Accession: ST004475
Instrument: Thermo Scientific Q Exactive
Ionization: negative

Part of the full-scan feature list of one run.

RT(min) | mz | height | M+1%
12.97 | 140.964 | 1.7e5 | -
12.98 | 156.999 | 9.6e4 | -
12.98 | 171.911 | 3.0e4 | -
12.98 | 98.956 | 2.9e4 | -
13.00 | 136.892 | 3.7e4 | -
13.00 | 195.906 | 3.2e4 | -
13.01 | 134.895 | 1.2e5 | -
13.02 | 114.934 | 3.2e4 | -
13.03 | 111.009 | 1.4e5 | -
13.03 | 141.071 | 1.4e5 | -
13.03 | 117.929 | 7.4e4 | -
13.03 | 154.941 | 2.9e4 | -
13.04 | 194.906 | 2.4e5 | -
13.04 | 294.993 | 3.1e4 | -
13.05 | 122.033 | 1.8e5 | -
13.05 | 155.063 | 3.5e4 | -
13.08 | 115.004 | 4.8e4 | -
13.09 | 140.963 | 1.6e5 | -
13.09 | 96.939 | 9.1e4 | -
13.11 | 314.906 | 3.6e4 | -
13.12 | 98.974 | 5.7e4 | -
13.12 | 159.965 | 4.8e4 | -
13.12 | 336.887 | 3.5e4 | -
13.13 | 97.000 | 8.8e4 | -
13.14 | 194.946 | 1.5e5 | -
13.14 | 216.928 | 1.5e5 | -
13.14 | 176.936 | 6.4e4 | -
13.15 | 140.964 | 1.5e5 | -
13.15 | 83.001 | 3.4e4 | -
13.15 | 154.941 | 3.4e4 | -
13.18 | 115.004 | 4.5e4 | -
13.20 | 122.033 | 1.8e5 | -
13.22 | 156.999 | 1.1e5 | -
13.26 | 140.964 | 1.6e5 | -
13.26 | 96.939 | 8.1e4 | -
13.29 | 97.001 | 7.6e4 | -
13.31 | 154.940 | 3.8e4 | -
13.34 | 141.071 | 1.6e5 | -
13.34 | 83.049 | 3.9e4 | -
13.34 | 155.064 | 3.8e4 | -
13.40 | 156.998 | 1.1e5 | -
13.43 | 140.963 | 2.1e5 | -
13.43 | 116.035 | 1.5e5 | -
13.43 | 130.051 | 1.0e5 | -
13.43 | 118.993 | 9.5e4 | -
13.43 | 92.034 | 8.2e4 | -
13.43 | 119.076 | 6.8e4 | -
13.43 | 144.067 | 6.3e4 | -
13.43 | 158.082 | 6.2e4 | -
13.43 | 121.039 | 5.3e4 | -
13.43 | 116.973 | 4.9e4 | -
13.43 | 118.051 | 4.6e4 | -
13.43 | 153.017 | 4.2e4 | -
13.43 | 127.015 | 3.9e4 | -
13.43 | 172.098 | 3.8e4 | -
13.43 | 88.997 | 2.8e4 | -
13.48 | 143.108 | 1.3e5 | 11
13.48 | 156.999 | 1.1e5 | -
13.53 | 141.070 | 1.6e5 | -
13.53 | 83.049 | 4.2e4 | -
13.60 | 97.001 | 4.7e4 | -
13.60 | 155.064 | 3.2e4 | -
13.62 | 303.233 | 3.9e4 | -
13.64 | 136.863 | 3.1e4 | -
13.67 | 155.063 | 3.9e4 | -
13.68 | 141.070 | 1.6e5 | -
13.71 | 156.999 | 1.1e5 | -
13.71 | 96.939 | 5.4e4 | -
13.71 | 83.001 | 3.8e4 | -
13.71 | 154.940 | 3.7e4 | -
13.75 | 105.955 | 4.6e4 | -
13.77 | 140.963 | 1.7e5 | -
13.83 | 130.061 | 1.5e5 | -
13.83 | 86.025 | 7.2e4 | -
13.83 | 164.072 | 7.0e4 | -
13.83 | 124.052 | 6.0e4 | -
13.83 | 118.051 | 4.7e4 | -
13.83 | 99.047 | 4.0e4 | -
13.83 | 158.082 | 3.5e4 | -
13.85 | 74.024 | 2.9e5 | -
13.85 | 140.964 | 1.6e5 | -
13.85 | 102.056 | 1.1e5 | -
13.85 | 184.098 | 7.7e4 | -
13.85 | 88.040 | 5.9e4 | -
13.85 | 135.051 | 2.9e4 | -
13.85 | 121.041 | 2.8e4 | -
13.86 | 98.974 | 3.2e4 | -
13.90 | 141.071 | 1.6e5 | -
13.93 | 140.963 | 1.7e5 | -
14.05 | 140.964 | 1.5e5 | -
14.07 | 141.071 | 1.5e5 | -
14.07 | 97.001 | 4.3e4 | -
14.07 | 155.064 | 3.5e4 | -
14.07 | 98.974 | 2.9e4 | -
14.11 | 140.963 | 1.5e5 | -
14.14 | 141.070 | 1.6e5 | -
14.15 | 154.941 | 3.0e4 | -
14.16 | 157.123 | 1.6e5 | -
14.22 | 140.963 | 1.6e5 | -
14.23 | 96.939 | 4.6e4 | -
14.25 | 271.228 | 3.9e4 | -
14.28 | 115.004 | 4.0e4 | -
14.30 | 98.974 | 2.8e4 | -
14.35 | 140.964 | 1.6e5 | -
14.38 | 141.071 | 1.6e5 | -
14.38 | 96.939 | 3.9e4 | -
14.38 | 97.001 | 3.7e4 | -
14.38 | 155.064 | 3.3e4 | -
14.38 | 154.941 | 3.2e4 | -
14.38 | 83.001 | 3.2e4 | -
14.44 | 98.974 | 3.0e4 | -
14.47 | 115.077 | 1.3e5 | -
14.47 | 154.940 | 3.9e4 | -
14.50 | 184.098 | 8.9e4 | -
14.50 | 246.981 | 6.0e4 | -
14.50 | 118.051 | 3.1e4 | -
14.50 | 136.863 | 2.9e4 | -
14.51 | 74.024 | 1.9e5 | -
14.51 | 131.091 | 4.4e4 | -
14.51 | 83.050 | 3.1e4 | -
14.52 | 176.984 | 3.9e4 | -
14.66 | 83.001 | 3.9e4 | -
14.67 | 140.963 | 1.6e5 | -
14.69 | 156.999 | 1.2e5 | -
14.70 | 141.071 | 1.6e5 | -
14.74 | 83.050 | 2.8e4 | -
14.75 | 96.939 | 4.0e4 | -
14.75 | 154.940 | 3.9e4 | -
14.76 | 140.963 | 1.6e5 | -
14.76 | 83.001 | 3.9e4 | -
14.77 | 141.070 | 1.4e5 | -
14.78 | 101.061 | 8.5e4 | -
14.80 | 162.960 | 4.9e4 | -
14.81 | 141.071 | 1.6e5 | -
14.81 | 97.000 | 4.2e4 | -
14.81 | 155.063 | 4.0e4 | -
14.82 | 179.038 | 3.2e5 | -
14.88 | 171.139 | 1.0e5 | -
14.93 | 204.971 | 7.1e4 | -
14.93 | 83.049 | 3.8e4 | -
14.99 | 118.994 | 4.6e4 | -
14.99 | 83.001 | 3.9e4 | -
15.03 | 140.964 | 1.6e5 | -
15.03 | 154.940 | 3.9e4 | -
15.03 | 96.939 | 3.9e4 | -
15.08 | 136.863 | 2.8e4 | -
15.11 | 141.070 | 1.4e5 | -
15.16 | 140.963 | 1.6e5 | -
15.16 | 96.939 | 3.9e4 | -
15.17 | 280.957 | 2.9e4 | -
15.19 | 141.071 | 1.6e5 | -
15.19 | 198.954 | 4.8e4 | -
15.19 | 155.064 | 3.8e4 | -
15.29 | 140.962 | 9.4e4 | -
15.29 | 158.082 | 7.2e4 | -
15.29 | 186.113 | 3.4e4 | -
15.30 | 140.963 | 1.8e5 | -
15.31 | 96.939 | 4.6e4 | -
15.32 | 129.077 | 5.3e4 | -
15.34 | 83.049 | 4.2e4 | -
15.35 | 141.071 | 1.8e5 | -
15.39 | 136.863 | 3.5e4 | -
15.40 | 116.035 | 2.9e5 | -
15.40 | 140.963 | 2.7e5 | -
15.40 | 105.017 | 2.4e5 | -
15.40 | 92.975 | 2.3e5 | -
15.40 | 127.001 | 2.2e5 | -
15.40 | 112.041 | 1.6e5 | -
15.40 | 144.067 | 1.2e5 | -
15.40 | 158.082 | 1.1e5 | -
15.40 | 104.021 | 1.1e5 | -
15.40 | 92.034 | 1.0e5 | -
15.40 | 116.973 | 9.9e4 | -
15.40 | 127.997 | 8.8e4 | -
15.40 | 165.038 | 7.9e4 | -
15.40 | 94.972 | 7.9e4 | -
15.40 | 120.988 | 7.8e4 | -
15.40 | 83.001 | 7.6e4 | -
15.40 | 118.051 | 7.1e4 | -
15.40 | 86.025 | 7.0e4 | -
15.40 | 123.027 | 6.4e4 | -
15.40 | 72.993 | 5.8e4 | -
15.40 | 172.098 | 5.7e4 | -
15.40 | 153.017 | 5.6e4 | -
15.40 | 134.866 | 5.2e4 | -
15.40 | 127.015 | 5.1e4 | -
15.40 | 105.019 | 4.8e4 | -
15.40 | 121.074 | 4.2e4 | -
15.40 | 109.030 | 3.9e4 | -
15.40 | 83.050 | 3.7e4 | -
15.40 | 102.020 | 3.5e4 | -
15.41 | 141.071 | 1.8e5 | -
15.41 | 184.098 | 1.6e5 | -
15.41 | 205.072 | 5.2e4 | -
15.41 | 122.061 | 4.9e4 | -
15.41 | 99.020 | 3.7e4 | -
15.41 | 217.108 | 3.3e4 | -
15.41 | 94.992 | 2.8e4 | -
15.42 | 97.000 | 5.3e4 | -
15.42 | 105.955 | 5.2e4 | -
15.42 | 83.001 | 3.7e4 | -
15.42 | 154.941 | 3.0e4 | -
15.44 | 140.964 | 1.9e5 | -
15.44 | 213.015 | 5.8e4 | -
15.44 | 224.803 | 4.7e4 | -
15.44 | 136.863 | 3.5e4 | -
15.44 | 146.046 | 3.5e4 | -
15.44 | 307.140 | 3.3e4 | -
15.46 | 196.994 | 2.9e4 | -
15.47 | 74.024 | 2.5e5 | -
15.47 | 88.040 | 1.0e5 | -
15.47 | 218.006 | 8.5e4 | 26
15.47 | 224.166 | 7.5e4 | -
15.47 | 202.026 | 6.8e4 | -
15.47 | 117.075 | 5.4e4 | -
15.47 | 241.108 | 4.1e4 | -
15.47 | 299.006 | 3.5e4 | -
15.47 | 359.171 | 3.0e4 | -
15.47 | 220.996 | 2.9e4 | -
15.47 | 168.067 | 2.8e4 | -
15.48 | 102.056 | 1.9e5 | -
15.48 | 87.020 | 6.7e4 | -
15.48 | 303.145 | 4.6e4 | -
15.48 | 139.051 | 4.2e4 | -
15.48 | 155.046 | 3.5e4 | -
15.48 | 181.062 | 3.3e4 | -
15.49 | 269.212 | 2.8e5 | -
15.49 | 124.052 | 2.8e5 | 17
15.49 | 123.057 | 2.4e5 | -
15.49 | 95.025 | 2.3e5 | -
15.49 | 94.030 | 2.1e5 | -
15.49 | 271.228 | 1.8e5 | -
15.49 | 297.243 | 1.8e5 | -
15.49 | 82.041 | 1.6e5 | -
15.49 | 129.077 | 1.5e5 | -
15.49 | 124.040 | 1.5e5 | -
15.49 | 97.041 | 1.3e5 | -
15.49 | 136.040 | 1.3e5 | -
15.49 | 151.051 | 1.2e5 | -
15.49 | 99.047 | 1.1e5 | -
15.49 | 125.036 | 1.1e5 | -
15.49 | 118.041 | 1.0e5 | -
15.49 | 150.056 | 1.0e5 | -
15.49 | 144.045 | 1.0e5 | -
15.49 | 108.046 | 9.9e4 | -
15.49 | 346.260 | 9.6e4 | -
15.49 | 118.030 | 9.4e4 | -
15.49 | 131.091 | 9.2e4 | -
15.49 | 303.233 | 9.1e4 | -
15.49 | 352.213 | 8.9e4 | -
15.49 | 299.202 | 8.5e4 | -
15.49 | 110.025 | 8.5e4 | -
15.49 | 165.067 | 8.4e4 | -
15.49 | 165.078 | 7.6e4 | -
15.49 | 138.067 | 6.8e4 | -
15.49 | 215.051 | 6.8e4 | -
15.49 | 132.057 | 6.8e4 | -
15.49 | 139.020 | 6.7e4 | -
15.49 | 110.036 | 6.3e4 | -
15.49 | 142.051 | 6.1e4 | -
15.49 | 391.021 | 6.0e4 | -
15.49 | 137.072 | 6.0e4 | -
15.49 | 137.061 | 5.9e4 | -
15.49 | 148.063 | 5.5e4 | -
15.49 | 279.233 | 5.4e4 | -
15.49 | 196.073 | 5.3e4 | -
15.49 | 92.025 | 5.3e4 | -
15.49 | 150.067 | 5.2e4 | -
15.49 | 221.155 | 5.1e4 | -
15.49 | 111.057 | 5.0e4 | -
15.49 | 152.083 | 5.0e4 | -
15.49 | 166.062 | 4.7e4 | -
15.49 | 153.067 | 4.6e4 | -
15.49 | 107.036 | 4.4e4 | -
15.49 | 220.073 | 4.3e4 | -
15.49 | 140.036 | 4.3e4 | -
15.49 | 127.051 | 4.3e4 | -
15.49 | 152.047 | 4.2e4 | -
15.49 | 113.036 | 4.1e4 | -
15.49 | 227.165 | 4.1e4 | -
15.49 | 141.067 | 4.1e4 | -
15.49 | 197.093 | 4.0e4 | -
15.49 | 253.217 | 4.0e4 | -
15.49 | 112.051 | 4.0e4 | -
15.49 | 138.056 | 3.9e4 | -
15.49 | 315.254 | 3.8e4 | -
15.49 | 155.083 | 3.6e4 | -
15.49 | 175.072 | 3.5e4 | -
15.49 | 235.182 | 3.5e4 | -
15.49 | 166.087 | 3.4e4 | -
15.49 | 280.094 | 3.4e4 | -
15.49 | 83.044 | 3.4e4 | -
15.49 | 202.072 | 3.3e4 | -
15.49 | 185.093 | 3.3e4 | -
15.49 | 125.072 | 3.2e4 | -
15.49 | 239.129 | 3.1e4 | -
15.49 | 151.088 | 3.1e4 | -
15.49 | 154.051 | 3.0e4 | -
15.49 | 169.062 | 2.9e4 | -
15.49 | 114.056 | 2.9e4 | -
15.49 | 143.046 | 2.9e4 | -
15.49 | 115.051 | 2.9e4 | -
15.51 | 174.992 | 2.3e5 | -
15.51 | 140.963 | 1.6e5 | -
15.51 | 141.070 | 1.5e5 | -
15.51 | 215.838 | 1.4e5 | -
15.51 | 132.982 | 5.0e4 | -
15.53 | 99.926 | 1.6e5 | -
15.53 | 505.988 | 3.1e4 | -
15.54 | 96.976 | 1.4e5 | -
15.54 | 143.916 | 1.4e5 | -
15.54 | 115.004 | 7.5e4 | -
15.54 | 177.040 | 6.1e4 | -
15.54 | 189.040 | 3.3e4 | -
15.54 | 238.910 | 2.9e4 | -
15.55 | 119.077 | 1.1e5 | -
15.55 | 121.073 | 7.7e4 | -
15.55 | 301.217 | 6.5e4 | -
15.55 | 118.994 | 5.9e4 | -
15.55 | 192.911 | 3.8e4 | -
15.56 | 134.895 | 2.2e5 | -
15.56 | 117.056 | 2.1e5 | -
15.56 | 158.939 | 2.0e5 | -
15.56 | 293.176 | 1.8e5 | -
15.56 | 131.071 | 1.7e5 | -
15.56 | 138.980 | 1.6e5 | -
15.56 | 145.087 | 1.5e5 | -
15.56 | 269.212 | 1.5e5 | -
15.56 | 297.243 | 1.4e5 | -
15.56 | 158.082 | 1.3e5 | -
15.56 | 224.166 | 1.3e5 | -
15.56 | 213.150 | 1.2e5 | -
15.56 | 164.072 | 1.2e5 | -
15.56 | 171.066 | 1.2e5 | -
15.56 | 137.036 | 1.1e5 | -
15.56 | 144.067 | 1.1e5 | -
15.56 | 130.051 | 1.1e5 | -
15.56 | 271.228 | 1.0e5 | -
15.56 | 243.124 | 1.0e5 | -
15.56 | 98.972 | 1.0e5 | -
15.56 | 173.082 | 9.5e4 | -
15.56 | 172.098 | 9.2e4 | -
15.56 | 145.098 | 8.6e4 | -
15.56 | 100.004 | 8.6e4 | -
15.56 | 163.025 | 8.5e4 | -
15.56 | 159.103 | 8.3e4 | -
15.56 | 122.025 | 7.9e4 | -
15.56 | 215.051 | 7.0e4 | -
15.56 | 156.997 | 6.8e4 | -
15.56 | 217.836 | 6.2e4 | -
15.56 | 173.118 | 5.8e4 | -
15.56 | 114.934 | 5.6e4 | -
15.56 | 127.076 | 5.6e4 | -
15.56 | 255.197 | 5.5e4 | -
15.56 | 205.035 | 5.5e4 | -
15.56 | 257.139 | 5.3e4 | -
15.56 | 254.959 | 4.9e4 | -
15.56 | 352.213 | 4.8e4 | -
15.56 | 187.134 | 4.6e4 | -
15.56 | 201.150 | 4.0e4 | -
15.56 | 272.883 | 4.0e4 | -
15.56 | 154.087 | 4.0e4 | -
15.56 | 140.072 | 3.9e4 | -
15.56 | 168.103 | 3.6e4 | -
15.56 | 227.129 | 3.6e4 | -
15.56 | 156.067 | 3.5e4 | -
15.56 | 172.106 | 3.1e4 | -
15.56 | 153.031 | 2.9e4 | -
15.56 | 118.999 | 2.8e4 | -
15.57 | 117.929 | 1.0e5 | -
15.57 | 121.039 | 8.6e4 | -
15.57 | 78.981 | 7.1e4 | -
15.57 | 298.932 | 6.9e4 | -
15.57 | 136.892 | 6.5e4 | -
15.57 | 161.914 | 3.6e4 | -
15.57 | 76.012 | 3.2e4 | -
15.57 | 171.911 | 2.9e4 | -
15.58 | 336.887 | 9.1e4 | -
15.58 | 198.918 | 7.0e4 | -
15.58 | 197.895 | 5.4e4 | -
15.58 | 173.009 | 5.3e4 | -
15.58 | 274.872 | 5.2e4 | -
15.58 | 456.846 | 3.7e4 | -
15.58 | 149.045 | 3.1e4 | -
15.58 | 532.841 | 3.0e4 | -
15.58 | 337.040 | 2.8e4 | -
15.58 | 118.927 | 2.8e4 | -
15.58 | 182.010 | 2.8e4 | -
15.59 | 314.905 | 1.4e5 | -
15.59 | 292.923 | 1.3e5 | -
15.59 | 141.071 | 8.2e4 | -
15.59 | 412.882 | 7.8e4 | -
15.59 | 434.864 | 5.7e4 | -
15.59 | 158.925 | 3.9e4 | -
15.59 | 168.043 | 3.2e4 | -
15.59 | 334.880 | 2.8e4 | -
15.60 | 254.913 | 2.0e5 | -
15.60 | 193.024 | 8.6e4 | -
15.60 | 179.056 | 6.3e4 | -
15.60 | 80.963 | 4.3e4 | -
